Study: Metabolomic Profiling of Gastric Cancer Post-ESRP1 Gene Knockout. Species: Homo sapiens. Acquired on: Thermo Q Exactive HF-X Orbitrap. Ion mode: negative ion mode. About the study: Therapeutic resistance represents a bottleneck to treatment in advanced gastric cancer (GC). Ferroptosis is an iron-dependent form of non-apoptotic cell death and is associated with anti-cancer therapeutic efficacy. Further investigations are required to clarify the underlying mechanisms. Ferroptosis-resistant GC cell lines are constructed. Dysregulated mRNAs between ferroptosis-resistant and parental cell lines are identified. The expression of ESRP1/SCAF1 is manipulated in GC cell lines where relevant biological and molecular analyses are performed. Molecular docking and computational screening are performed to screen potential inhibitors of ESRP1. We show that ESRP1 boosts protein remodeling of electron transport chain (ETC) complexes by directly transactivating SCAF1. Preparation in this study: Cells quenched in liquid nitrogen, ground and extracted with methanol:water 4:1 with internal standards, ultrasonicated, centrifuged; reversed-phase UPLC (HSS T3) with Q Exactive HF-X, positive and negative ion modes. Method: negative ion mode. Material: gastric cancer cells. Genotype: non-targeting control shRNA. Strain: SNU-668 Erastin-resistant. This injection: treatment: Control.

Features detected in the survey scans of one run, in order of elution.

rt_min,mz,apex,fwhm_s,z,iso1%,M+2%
0.45,218.8736,1.7e6,2,-,-,-
0.45,286.8615,1.6e6,2,-,-,-
0.45,234.8478,1.6e6,1,-,-,-
0.45,368.7565,1.6e6,3,-,-,-
0.45,308.8013,1.6e6,2,-,-,-
0.45,310.7984,1.6e6,2,-,-,-
0.45,276.8325,1.6e6,2,-,-,-
0.45,288.8585,1.4e6,2,-,-,-
0.45,292.8273,1.4e6,3,-,-,-
0.45,366.7596,1.4e6,2,-,-,-
0.45,162.9117,1.3e6,2,-,-,-
0.45,294.8242,1.2e6,5,-,-,-
0.45,179.0555,1.2e6,2,-,-,-
0.45,138.9200,1.0e6,8,-,-,-
0.45,298.8452,9.9e5,2,-,-,-
0.45,282.8713,8.6e5,2,-,-,-
0.45,382.7336,8.5e5,2,-,-,-
0.45,384.7307,8.5e5,5,-,-,-
0.45,370.7537,7.4e5,3,-,-,-
0.45,502.6449,6.7e5,2,-,-,-
0.45,140.9172,6.2e5,9,-,-,-
0.45,444.6863,5.5e5,4,-,-,-
0.45,400.7048,3.3e5,4,-,-,-
0.46,268.8009,3.8e6,2,-,-,-
0.46,189.0042,3.8e6,3,-,-,-
0.46,284.7748,3.6e6,2,-,-,-
0.46,282.7777,2.6e6,4,-,-,-
0.46,210.8419,2.4e6,3,-,-,-
0.46,163.9902,2.1e6,2,-,-,-
0.46,270.7979,2.1e6,8,-,-,-
0.46,226.8159,2.1e6,2,-,-,-
0.46,112.8949,2.0e6,4,-,-,-
0.46,300.7487,2.0e6,2,-,-,-
0.46,168.8569,2.0e6,2,-,-,-
0.46,266.8038,1.9e6,8,-,-,-
0.46,166.8598,1.6e6,7,-,-,-
0.46,212.0204,1.5e6,3,-,-,-
0.46,298.7516,1.4e6,2,-,-,-
0.46,302.7459,1.4e6,3,-,-,-
0.46,191.0013,1.3e6,3,-,-,-
0.46,74.0236,1.2e6,3,-,-,-
0.46,362.7488,1.2e6,4,-,-,-
0.46,426.7151,1.1e6,2,-,-,-
0.46,228.8130,1.0e6,8,-,-,-
0.46,302.7933,1.0e6,3,-,-,-
0.46,288.7692,9.0e5,5,-,-,-
0.46,242.7901,8.5e5,3,-,-,-
0.46,350.7860,8.5e5,2,-,-,-
0.46,402.7362,8.3e5,8,-,-,-
0.46,304.7903,8.2e5,8,-,-,-
0.46,442.6894,8.2e5,2,-,-,-
0.46,342.7332,8.0e5,2,-,-,-
0.46,344.7307,7.8e5,2,-,-,-
0.46,72.0080,7.3e5,2,-,-,-
0.46,428.7595,6.6e5,9,-,-,-
0.46,486.6707,6.2e5,4,-,-,-
0.46,428.7121,6.1e5,2,-,-,-
0.46,358.7074,5.9e5,7,-,-,-
0.46,304.7433,5.8e5,2,-,-,-
0.46,240.7929,5.4e5,3,-,-,-
0.46,500.6482,5.4e5,7,-,-,-
0.46,422.7045,5.3e5,8,-,-,-
0.46,360.7044,5.2e5,3,-,-,-
0.46,155.0587,4.9e5,2,-,-,-
0.46,340.7362,4.5e5,3,-,-,-
0.46,424.7182,4.5e5,7,-,-,-
0.46,440.6920,4.4e5,7,-,-,-
0.47,189.9882,3.7e6,3,-,-,-
0.47,113.0346,3.4e6,3,-,-,-
0.47,124.0064,2.9e6,4,-,-,-
0.47,286.7720,2.8e6,3,-,-,-
0.47,114.0186,2.7e6,3,-,-,-
0.47,286.8193,2.7e6,9,-,-,-
0.47,188.0670,2.6e6,3,-,-,-
0.47,288.8164,2.5e6,9,-,-,-
0.47,228.0638,2.5e6,9,-,-,-
0.47,172.8986,2.5e6,12,-,-,-
0.47,176.0089,2.0e6,2,-,-,-
0.47,154.8799,1.8e6,8,-,-,-
0.47,203.0199,1.7e6,3,-,-,-
0.47,167.0221,1.7e6,3,-,-,-
0.47,344.7776,1.7e6,8,-,-,-
0.47,208.8448,1.6e6,8,-,-,-
0.47,224.8188,1.6e6,7,-,-,-
0.47,127.0503,1.5e6,3,-,-,-
0.47,404.7334,1.4e6,3,-,-,-
0.47,211.9703,1.1e6,3,-,-,-
0.47,212.8389,1.1e6,8,-,-,-
0.47,230.8576,1.1e6,11,-,-,-
0.47,190.0382,9.7e5,3,-,-,-
0.47,409.8815,8.9e5,2,-,-,-
0.47,110.0713,8.7e5,3,-,-,-
0.47,326.7595,7.9e5,2,-,-,-
0.47,360.7517,7.9e5,8,-,-,-
0.47,420.7073,7.6e5,9,-,-,-
0.47,407.8848,6.8e5,3,-,-,-
0.47,406.7302,6.7e5,7,-,-,-
0.47,364.7458,6.4e5,9,-,-,-
0.47,169.0191,6.3e5,2,-,-,-
0.47,391.9110,5.9e5,8,-,-,-
